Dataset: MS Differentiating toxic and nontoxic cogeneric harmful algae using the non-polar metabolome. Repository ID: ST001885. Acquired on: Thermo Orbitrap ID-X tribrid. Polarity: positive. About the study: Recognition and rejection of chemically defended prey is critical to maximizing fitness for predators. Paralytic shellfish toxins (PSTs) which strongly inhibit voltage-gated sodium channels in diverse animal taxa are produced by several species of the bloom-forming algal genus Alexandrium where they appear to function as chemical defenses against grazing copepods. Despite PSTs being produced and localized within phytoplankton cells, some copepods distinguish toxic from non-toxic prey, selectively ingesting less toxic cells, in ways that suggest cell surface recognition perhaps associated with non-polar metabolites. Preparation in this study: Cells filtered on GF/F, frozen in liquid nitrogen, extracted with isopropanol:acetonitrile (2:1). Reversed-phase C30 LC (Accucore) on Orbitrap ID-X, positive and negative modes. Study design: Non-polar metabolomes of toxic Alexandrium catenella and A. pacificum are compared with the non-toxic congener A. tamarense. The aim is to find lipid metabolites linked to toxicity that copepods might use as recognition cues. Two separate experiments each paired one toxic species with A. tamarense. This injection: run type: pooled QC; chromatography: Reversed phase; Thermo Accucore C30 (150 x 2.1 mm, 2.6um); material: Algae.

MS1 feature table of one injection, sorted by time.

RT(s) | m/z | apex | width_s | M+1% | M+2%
416 | 871.574 | 4.8e6 | 4 | 63 | 15
416 | 901.584 | 2.2e6 | 4 | 69 | 21
416 | 834.718 | 1.8e6 | 2 | - | -
416 | 1734.536 | 1.3e6 | 2 | 114 | -
416 | 905.684 | 1.0e6 | 6 | 58 | -
416 | 1691.469 | 9.9e5 | 3 | 112 | 102
416 | 1016.828 | 9.0e5 | 5 | 80 | -
416 | 869.558 | 6.0e5 | 6 | 65 | -
416 | 891.645 | 5.7e5 | 2 | - | -
417 | 1178.917 | 1.4e6 | 4 | 71 | 35
417 | 744.593 | 1.4e6 | 3 | 50 | -
417 | 915.648 | 1.4e6 | 3 | 57 | -
417 | 989.721 | 5.7e5 | 6 | 78 | -
417 | 898.692 | 1.9e6 | 3 | 91 | -
417 | 1192.881 | 1.9e6 | 3 | 57 | 28
417 | 980.770 | 1.8e6 | 3 | 56 | -
417 | 889.632 | 1.7e6 | 4 | - | -
417 | 994.786 | 1.5e6 | 3 | 64 | 21
417 | 860.734 | 1.3e6 | 4 | - | -
417 | 889.703 | 1.0e6 | 4 | - | -
417 | 780.629 | 1.0e6 | 7 | 47 | -
417 | 1293.386 | 7.6e5 | 3 | 67 | 78
417 | 810.719 | 7.4e5 | 3 | 57 | -
417 | 806.687 | 6.0e5 | 7 | - | -
417 | 1002.777 | 5.7e5 | 8 | 78 | -
418 | 1044.802 | 4.3e6 | 3 | 70 | -
418 | 968.770 | 2.7e6 | 3 | 66 | -
418 | 955.758 | 2.2e6 | 4 | - | -
418 | 982.750 | 2.2e6 | 6 | 79 | -
418 | 872.677 | 1.8e6 | 6 | 66 | -
418 | 971.789 | 1.2e6 | 3 | - | -
418 | 835.722 | 1.2e6 | 6 | - | -
418 | 861.738 | 1.2e6 | 3 | - | -
418 | 768.672 | 8.0e5 | 3 | - | -
418 | 972.708 | 7.9e5 | 3 | 75 | -
418 | 1008.765 | 7.9e5 | 5 | - | -
418 | 796.645 | 7.5e5 | 3 | 38 | -
418 | 1052.828 | 7.0e5 | 5 | 93 | -
418 | 886.744 | 6.6e5 | 10 | - | -
418 | 553.441 | 5.9e5 | 3 | - | -
418 | 1006.786 | 4.2e6 | 7 | 68 | 29
418 | 948.708 | 3.7e6 | 4 | 75 | 32
418 | 965.663 | 2.8e6 | 4 | 74 | -
418 | 1020.802 | 2.8e6 | 3 | 78 | -
418 | 941.663 | 2.4e6 | 7 | - | -
418 | 964.739 | 2.2e6 | 4 | 54 | -
418 | 1095.324 | 1.0e6 | 3 | 107 | -
418 | 794.687 | 1.0e6 | 3 | - | -
418 | 1016.849 | 8.6e5 | 4 | 93 | -
418 | 1030.865 | 7.4e5 | 4 | 66 | -
418 | 1107.324 | 7.0e5 | 3 | - | -
418 | 1726.425 | 6.2e5 | 6 | - | -
419 | 978.833 | 4.4e6 | 3 | 63 | 20
419 | 626.608 | 2.6e6 | 4 | 49 | -
419 | 946.771 | 1.5e6 | 3 | 86 | -
419 | 1082.328 | 1.0e6 | 3 | 78 | 96
419 | 837.658 | 8.1e5 | 10 | - | -
419 | 1313.047 | 7.4e5 | 3 | 90 | -
419 | 996.823 | 6.8e5 | 4 | - | -
419 | 890.723 | 5.5e5 | 3 | - | -
419 | 958.750 | 4.8e6 | 8 | 69 | -
419 | 839.616 | 4.1e6 | 3 | 54 | 18
419 | 862.692 | 3.2e6 | 3 | 66 | 20
419 | 952.760 | 1.7e6 | 12 | - | -
419 | 1218.948 | 1.6e6 | 3 | 86 | -
419 | 917.579 | 1.1e6 | 3 | 71 | -
419 | 949.790 | 8.9e5 | 3 | - | -
419 | 878.745 | 7.4e5 | 9 | - | -
419 | 930.754 | 6.9e5 | 4 | - | -
419 | 747.608 | 6.3e5 | 3 | - | -
419 | 852.729 | 6.3e5 | 6 | - | -
420 | 822.661 | 1.6e6 | 3 | 49 | -
420 | 931.700 | 1.0e6 | 7 | 78 | -
420 | 915.705 | 8.5e5 | 7 | 82 | -
420 | 892.703 | 8.5e5 | 4 | 85 | -
420 | 963.705 | 7.2e5 | 3 | - | -
420 | 1768.486 | 5.4e5 | 3 | 96 | -
421 | 832.703 | 3.0e6 | 7 | 63 | -
421 | 1426.371 | 2.7e6 | 5 | 116 | -
421 | 712.588 | 2.7e6 | 3 | 53 | 10
421 | 1068.820 | 1.9e6 | 4 | 63 | -
421 | 904.760 | 1.6e6 | 4 | 52 | -
421 | 1809.556 | 1.4e6 | 4 | 120 | 106
421 | 992.791 | 9.1e5 | 3 | 68 | -
421 | 1573.967 | 7.7e5 | 4 | 109 | 65
421 | 889.690 | 7.6e5 | 4 | - | -
421 | 734.630 | 6.9e5 | 3 | - | -
421 | 892.797 | 6.8e5 | 3 | 57 | -
421 | 1765.488 | 5.7e5 | 3 | 113 | -
421 | 740.619 | 5.4e5 | 4 | - | -
421 | 796.682 | 4.6e6 | 3 | 53 | 16
421 | 910.750 | 4.1e6 | 7 | 58 | 20
421 | 884.734 | 3.6e6 | 10 | 68 | -
421 | 808.703 | 1.8e6 | 4 | 62 | -
421 | 942.666 | 1.5e6 | 7 | 34 | -
421 | 917.663 | 1.4e6 | 4 | 54 | 21
421 | 953.764 | 1.2e6 | 8 | - | -
421 | 846.661 | 1.1e6 | 3 | 49 | -
421 | 878.781 | 9.8e5 | 4 | 58 | -
421 | 902.781 | 9.0e5 | 4 | 70 | -
421 | 695.561 | 7.5e5 | 3 | 56 | -
421 | 1808.555 | 7.3e5 | 4 | - | -
421 | 942.755 | 6.9e5 | 4 | 93 | -
421 | 978.776 | 6.5e5 | 14 | - | -
421 | 916.797 | 5.6e5 | 7 | 67 | -
422 | 924.708 | 4.0e6 | 3 | 59 | -
422 | 939.718 | 3.6e6 | 7 | - | -
422 | 858.719 | 3.2e6 | 12 | 51 | -
422 | 982.786 | 2.9e6 | 3 | 90 | 28
422 | 970.786 | 2.4e6 | 4 | - | -
422 | 940.739 | 1.6e6 | 2 | - | -
422 | 918.719 | 1.3e6 | 4 | 59 | -
422 | 929.616 | 1.0e6 | 4 | 61 | -
422 | 959.731 | 8.7e5 | 3 | 53 | -
422 | 928.739 | 8.4e5 | 3 | 81 | -
422 | 928.797 | 6.6e5 | 4 | 63 | -
422 | 1077.758 | 5.6e5 | 4 | 107 | -
423 | 957.774 | 2.7e6 | 3 | - | -
423 | 898.692 | 2.1e6 | 4 | - | -
423 | 996.801 | 1.8e6 | 3 | 84 | 31
423 | 980.792 | 1.7e6 | 4 | 85 | -
423 | 1158.818 | 1.2e6 | 3 | 78 | 29
423 | 952.797 | 1.1e6 | 5 | 57 | -
423 | 954.813 | 8.2e5 | 6 | 58 | -
423 | 836.734 | 7.0e5 | 6 | - | -
423 | 1004.828 | 6.4e5 | 5 | 47 | -
423 | 903.748 | 6.1e5 | 15 | - | -
423 | 832.682 | 5.7e5 | 3 | - | -
423 | 966.812 | 5.7e5 | 4 | 75 | -
423 | 1882.400 | 5.6e5 | 2 | - | -
423 | 1366.404 | 5.4e5 | 2 | 135 | -
423 | 1046.817 | 4.3e6 | 4 | 69 | 29
423 | 1070.817 | 3.3e6 | 3 | 85 | 32
423 | 990.755 | 3.2e6 | 4 | 63 | 23
423 | 934.750 | 3.0e6 | 9 | 69 | -
423 | 991.679 | 2.3e6 | 4 | 66 | -
423 | 1014.755 | 2.1e6 | 4 | 72 | -
423 | 1606.153 | 1.4e6 | 4 | 121 | 55
423 | 990.737 | 1.4e6 | 3 | - | -
423 | 697.718 | 1.1e6 | 3 | 62 | -
423 | 1801.479 | 6.8e5 | 3 | - | -
423 | 988.796 | 6.7e5 | 4 | - | -
423 | 1933.419 | 5.9e5 | 2 | - | -
423 | 1931.413 | 5.5e5 | 2 | - | -
424 | 610.613 | 4.2e6 | 4 | 46 | -
424 | 967.679 | 3.4e6 | 4 | 63 | 27
424 | 1124.834 | 1.3e6 | 4 | 68 | -
424 | 882.698 | 1.1e6 | 4 | - | -
424 | 883.701 | 1.1e6 | 6 | - | -
424 | 978.812 | 9.2e5 | 3 | 62 | -
424 | 711.734 | 7.0e5 | 2 | - | -
424 | 920.771 | 1.9e6 | 8 | 62 | -
424 | 742.635 | 1.8e6 | 3 | 56 | -
424 | 784.645 | 1.7e6 | 6 | 51 | -
424 | 862.749 | 5.7e5 | 4 | - | -
425 | 1082.836 | 3.0e6 | 7 | 85 | -
425 | 906.755 | 2.6e6 | 8 | 72 | -
425 | 1056.821 | 1.6e6 | 6 | 78 | -
425 | 841.632 | 1.3e6 | 5 | 73 | -
425 | 888.765 | 7.4e5 | 4 | - | -
425 | 1251.884 | 7.3e5 | 3 | 44 | -
425 | 804.672 | 4.0e6 | 3 | 57 | 12
425 | 848.677 | 2.0e6 | 5 | - | -
425 | 1050.785 | 1.8e6 | 4 | 64 | -
425 | 810.661 | 1.2e6 | 5 | 56 | -
425 | 716.619 | 1.1e6 | 4 | 48 | -
425 | 986.772 | 8.0e5 | 2 | - | -
425 | 1882.574 | 7.7e5 | 4 | 170 | -
425 | 810.719 | 6.5e5 | 3 | 50 | -
425 | 1030.805 | 6.4e5 | 5 | 85 | -
426 | 938.781 | 1.2e6 | 5 | 77 | -
426 | 1200.938 | 1.2e6 | 3 | 93 | 41
426 | 860.734 | 9.3e5 | 5 | - | -
426 | 696.614 | 6.7e5 | 4 | - | -
426 | 958.808 | 6.2e5 | 3 | 37 | -
426 | 1501.390 | 2.9e6 | 4 | 111 | 89
426 | 1506.122 | 2.7e6 | 3 | 111 | 55
426 | 1500.390 | 2.0e6 | 5 | - | -
426 | 893.663 | 1.9e6 | 3 | 52 | -
426 | 760.645 | 1.4e6 | 4 | 48 | -
426 | 990.797 | 1.1e6 | 3 | 61 | -
426 | 1170.343 | 9.9e5 | 3 | 69 | -
426 | 1156.347 | 9.6e5 | 3 | 103 | 93
426 | 932.792 | 6.6e5 | 4 | 56 | -
426 | 964.796 | 5.5e5 | 8 | 75 | -
427 | 943.678 | 4.5e6 | 3 | 68 | 23
427 | 966.755 | 3.8e6 | 3 | 74 | 22
427 | 1155.327 | 3.2e6 | 4 | 114 | 98
427 | 959.789 | 2.7e6 | 3 | 38 | -
427 | 642.603 | 2.2e6 | 3 | 43 | -
427 | 973.805 | 2.2e6 | 3 | 35 | -
427 | 1082.817 | 1.1e6 | 2 | 72 | -
427 | 863.674 | 9.0e5 | 8 | 64 | -
427 | 1169.343 | 6.6e5 | 4 | - | -
427 | 994.786 | 6.0e5 | 3 | 84 | -
427 | 1017.694 | 5.8e5 | 3 | - | -
427 | 904.797 | 5.6e5 | 2 | - | -
428 | 904.760 | 2.6e6 | 3 | 67 | -
428 | 878.745 | 2.6e6 | 4 | 52 | -
428 | 993.694 | 2.4e6 | 3 | 73 | 30
428 | 886.750 | 1.6e6 | 3 | 79 | -
428 | 950.723 | 1.6e6 | 3 | 78 | -
428 | 885.716 | 1.2e6 | 4 | - | -
428 | 1441.423 | 8.2e5 | 3 | 95 | 54
428 | 908.791 | 6.8e5 | 2 | 46 | -
428 | 647.559 | 6.7e5 | 3 | - | -
428 | 1910.432 | 6.6e5 | 3 | - | -
428 | 1861.418 | 6.6e5 | 3 | - | -
428 | 1001.742 | 5.7e5 | 2 | - | -
428 | 1080.823 | 5.4e5 | 8 | - | -
428 | 854.745 | 3.8e6 | 4 | 49 | 13
428 | 1072.833 | 2.9e6 | 4 | 97 | 35
428 | 1016.770 | 1.8e6 | 3 | - | -
428 | 1341.079 | 9.9e5 | 4 | 89 | 46
428 | 859.701 | 9.0e5 | 4 | - | -
428 | 1096.833 | 8.0e5 | 3 | 56 | -
428 | 1032.880 | 7.6e5 | 5 | 73 | -
428 | 1018.777 | 6.7e5 | 4 | - | -
428 | 977.742 | 5.9e5 | 7 | - | -
428 | 929.616 | 5.8e5 | 3 | - | -
428 | 924.823 | 5.5e5 | 3 | - | -
429 | 1957.592 | 9.6e5 | 3 | 124 | -
429 | 1781.367 | 7.4e5 | 4 | 131 | 94
429 | 1807.381 | 7.2e5 | 8 | 173 | -
429 | 1070.836 | 7.1e5 | 6 | 68 | -
429 | 1096.852 | 2.3e6 | 4 | 70 | -
429 | 684.614 | 1.0e6 | 5 | 59 | -
429 | 901.709 | 7.2e5 | 4 | - | -
430 | 936.765 | 4.0e6 | 4 | 77 | 20
430 | 1703.319 | 2.6e6 | 3 | 122 | 70
430 | 948.786 | 2.5e6 | 4 | 58 | -
430 | 798.661 | 2.0e6 | 5 | 52 | -
430 | 1006.843 | 1.2e6 | 3 | 87 | -
430 | 1018.864 | 1.1e6 | 6 | 74 | -
430 | 834.719 | 1.0e6 | 8 | - | -
430 | 1857.398 | 9.8e5 | 3 | 126 | 110
430 | 748.645 | 9.0e5 | 4 | 42 | 62
430 | 569.457 | 7.2e5 | 2 | - | -
430 | 595.472 | 6.3e5 | 3 | - | -
430 | 1081.826 | 6.1e5 | 6 | - | -
430 | 933.767 | 5.9e5 | 6 | - | -
430 | 1755.350 | 4.7e6 | 3 | 148 | 94
430 | 942.755 | 2.4e6 | 3 | 79 | -
430 | 1735.293 | 2.4e6 | 3 | 61 | 31
430 | 849.680 | 1.7e6 | 4 | - | -
430 | 962.781 | 1.5e6 | 4 | 54 | -
430 | 173.448 | 1.4e6 | 3 | - | -
430 | 981.795 | 1.3e6 | 6 | - | -
430 | 1734.290 | 1.2e6 | 3 | - | -
430 | 1760.305 | 1.0e6 | 3 | 137 | 87
430 | 982.749 | 9.5e5 | 4 | - | -
430 | 916.740 | 8.6e5 | 3 | - | -
430 | 1299.032 | 8.2e5 | 4 | - | -
430 | 907.621 | 8.0e5 | 3 | - | -
430 | 902.723 | 7.9e5 | 3 | - | -
430 | 1709.278 | 7.6e5 | 2 | - | -
430 | 928.739 | 6.3e5 | 3 | 93 | -
430 | 942.776 | 6.0e5 | 3 | - | -
430 | 1949.481 | 5.6e5 | 6 | 88 | -
431 | 928.760 | 4.4e6 | 7 | 60 | -
431 | 945.610 | 1.8e6 | 3 | 74 | 34
431 | 718.635 | 1.3e6 | 4 | 56 | -
431 | 1025.857 | 6.8e5 | 3 | - | -
431 | 1024.854 | 6.6e5 | 4 | - | -
431 | 894.657 | 6.3e5 | 3 | - | -
431 | 764.655 | 5.7e5 | 7 | - | -
431 | 888.765 | 2.5e6 | 3 | 56 | -
431 | 1574.408 | 2.4e6 | 4 | 147 | -
432 | 860.734 | 3.2e6 | 8 | - | -
432 | 980.792 | 2.1e6 | 6 | - | -
432 | 864.765 | 1.4e6 | 4 | 80 | -
432 | 1230.366 | 8.0e5 | 4 | - | -
432 | 746.608 | 7.4e5 | 3 | - | -
432 | 1833.394 | 7.3e5 | 4 | 85 | -
432 | 933.715 | 7.2e5 | 6 | 77 | -
432 | 861.589 | 6.9e5 | 3 | - | -
432 | 862.593 | 6.5e5 | 3 | - | -
432 | 917.721 | 6.2e5 | 7 | - | -
432 | 1603.002 | 5.6e5 | 3 | - | -
432 | 1229.346 | 4.4e6 | 4 | 113 | 94
432 | 1034.817 | 4.2e6 | 4 | 79 | 25
432 | 916.730 | 3.8e6 | 5 | 32 | -
432 | 1048.833 | 3.4e6 | 3 | 66 | 28
432 | 992.771 | 1.5e6 | 3 | - | -
432 | 959.731 | 1.4e6 | 4 | 57 | -
432 | 838.750 | 1.4e6 | 4 | 72 | 35
432 | 1445.153 | 1.1e6 | 4 | 72 | -
432 | 1419.137 | 1.0e6 | 4 | 113 | 51
432 | 1243.361 | 9.7e5 | 3 | 109 | 93
432 | 865.690 | 8.5e5 | 4 | 62 | -
433 | 1098.849 | 4.6e6 | 3 | 81 | 31
433 | 1019.710 | 4.1e6 | 3 | 85 | 35
433 | 969.694 | 2.6e6 | 3 | 62 | 23
433 | 1885.425 | 6.8e5 | 4 | - | -
433 | 1273.414 | 5.8e5 | 3 | 83 | 107
434 | 1960.533 | 3.6e6 | 3 | 186 | -
434 | 922.771 | 2.3e6 | 4 | 58 | 24
434 | 1042.786 | 2.3e6 | 3 | 94 | 42
434 | 861.738 | 1.9e6 | 7 | - | -
434 | 926.724 | 1.4e6 | 4 | 79 | -
434 | 912.765 | 2.6e6 | 11 | 74 | -
434 | 992.849 | 1.9e6 | 4 | 51 | -
434 | 1501.967 | 1.1e6 | 3 | 60 | -
434 | 1006.865 | 1.0e6 | 4 | 52 | -
434 | 906.776 | 8.7e5 | 6 | - | -
434 | 1835.408 | 6.8e5 | 6 | 82 | 60
435 | 922.786 | 4.3e6 | 4 | 75 | 26
435 | 843.648 | 2.2e6 | 4 | 81 | 20
435 | 824.677 | 1.2e6 | 4 | 70 | -
435 | 867.727 | 1.2e6 | 3 | 52 | -
435 | 1886.430 | 9.4e5 | 4 | 69 | -
435 | 894.754 | 7.3e5 | 4 | 62 | -
435 | 1860.417 | 6.4e5 | 5 | - | -
435 | 772.685 | 5.9e5 | 3 | - | -
435 | 1709.364 | 1.5e6 | 2 | 79 | -
435 | 744.653 | 1.3e6 | 4 | 47 | -
435 | 721.578 | 1.0e6 | 4 | 41 | -
435 | 1684.354 | 9.6e5 | 2 | - | -
435 | 964.797 | 8.8e5 | 8 | 80 | -
435 | 1707.350 | 8.7e5 | 2 | 100 | -
435 | 882.719 | 6.8e5 | 4 | - | -
435 | 1587.296 | 6.1e5 | 2 | 142 | 65
435 | 1683.350 | 5.5e5 | 2 | - | -
436 | 867.647 | 4.2e6 | 3 | 60 | -
436 | 850.692 | 3.5e6 | 4 | 51 | 17
436 | 1759.381 | 2.1e6 | 3 | 131 | 73
436 | 1733.366 | 1.9e6 | 3 | 148 | -
436 | 900.708 | 1.8e6 | 6 | 71 | 24
436 | 930.812 | 1.1e6 | 4 | - | -
436 | 1738.321 | 1.0e6 | 3 | 77 | 55
436 | 867.706 | 7.4e5 | 5 | 61 | -
436 | 966.812 | 7.0e5 | 5 | 53 | -
436 | 909.637 | 5.4e5 | 4 | - | -
436 | 836.734 | 4.2e6 | 4 | 54 | -
436 | 906.812 | 2.4e6 | 3 | 62 | 29
436 | 943.736 | 1.0e6 | 4 | 60 | -
436 | 890.781 | 9.2e5 | 5 | - | -
436 | 1376.952 | 8.6e5 | 4 | 81 | -
436 | 841.689 | 7.5e5 | 4 | 40 | -
436 | 956.828 | 6.5e5 | 6 | - | -
436 | 957.831 | 6.5e5 | 4 | - | -
436 | 909.738 | 6.3e5 | 3 | - | -
437 | 886.750 | 4.1e6 | 8 | 56 | -
437 | 762.661 | 3.8e6 | 4 | 52 | 12
437 | 856.739 | 2.7e6 | 3 | 55 | -
437 | 1648.427 | 1.7e6 | 4 | 131 | -
437 | 920.828 | 8.5e5 | 4 | 70 | -
437 | 810.719 | 7.0e5 | 4 | - | -
437 | 832.739 | 6.9e5 | 4 | 61 | -
437 | 1861.425 | 6.6e5 | 5 | 109 | 101
437 | 944.828 | 6.3e5 | 8 | 64 | -
437 | 1010.817 | 4.0e6 | 4 | 72 | 23
437 | 913.711 | 1.8e6 | 4 | - | -
437 | 870.755 | 1.6e6 | 4 | 66 | -
437 | 774.661 | 9.5e5 | 7 | 59 | -
437 | 792.620 | 8.4e5 | 3 | - | -
437 | 882.755 | 7.9e5 | 7 | 64 | -
437 | 846.755 | 6.1e5 | 4 | - | -
438 | 1074.848 | 4.2e6 | 4 | 75 | 30
438 | 1024.833 | 2.8e6 | 4 | 81 | 31
438 | 945.694 | 2.8e6 | 4 | 53 | 21
438 | 1018.786 | 1.9e6 | 3 | 84 | 33
438 | 1096.852 | 1.7e6 | 4 | 68 | -
438 | 969.774 | 1.2e6 | 4 | - | -
438 | 791.616 | 7.4e5 | 4 | - | -
438 | 980.827 | 5.5e5 | 9 | 73 | -
439 | 995.710 | 4.1e6 | 3 | 67 | 24
439 | 1045.726 | 1.8e6 | 3 | 69 | -
439 | 1124.864 | 1.4e6 | 3 | 100 | 33
439 | 968.770 | 1.2e6 | 4 | - | -
439 | 1068.802 | 9.7e5 | 3 | 73 | -
439 | 962.781 | 7.1e5 | 4 | - | -
439 | 1020.859 | 6.0e5 | 6 | - | -
439 | 896.770 | 5.8e5 | 7 | - | -
439 | 824.713 | 4.6e6 | 4 | 52 | 19
439 | 1402.968 | 2.7e6 | 4 | 80 | 42
439 | 838.728 | 2.7e6 | 4 | 65 | 18
439 | 1110.849 | 2.0e6 | 3 | 80 | 40
439 | 754.635 | 1.5e6 | 4 | 55 | -
439 | 737.608 | 1.4e6 | 3 | 36 | -
439 | 952.739 | 1.1e6 | 4 | 51 | -
439 | 1346.432 | 8.3e5 | 3 | 106 | -
439 | 698.630 | 6.5e5 | 5 | 55 | -
439 | 817.632 | 5.9e5 | 5 | - | -
439 | 994.846 | 5.6e5 | 10 | 47 | -
439 | 720.650 | 5.5e5 | 4 | 68 | -
440 | 1305.386 | 1.1e6 | 3 | 66 | 49
440 | 1006.843 | 7.8e5 | 6 | 98 | -
440 | 1303.364 | 3.1e6 | 4 | 102 | 108
440 | 869.663 | 2.3e6 | 6 | 78 | 23
440 | 838.750 | 1.2e6 | 4 | 78 | -
440 | 784.718 | 9.3e5 | 4 | 46 | -
440 | 1317.380 | 8.0e5 | 3 | 124 | 104
440 | 843.706 | 6.8e5 | 7 | 63 | -
440 | 1304.385 | 6.5e5 | 3 | - | -
440 | 871.823 | 5.6e5 | 3 | 77 | -
441 | 800.677 | 1.3e6 | 6 | 40 | -
441 | 1811.412 | 1.3e6 | 3 | 117 | 92
441 | 1327.063 | 1.0e6 | 4 | 78 | 44
441 | 893.743 | 8.6e5 | 4 | - | -
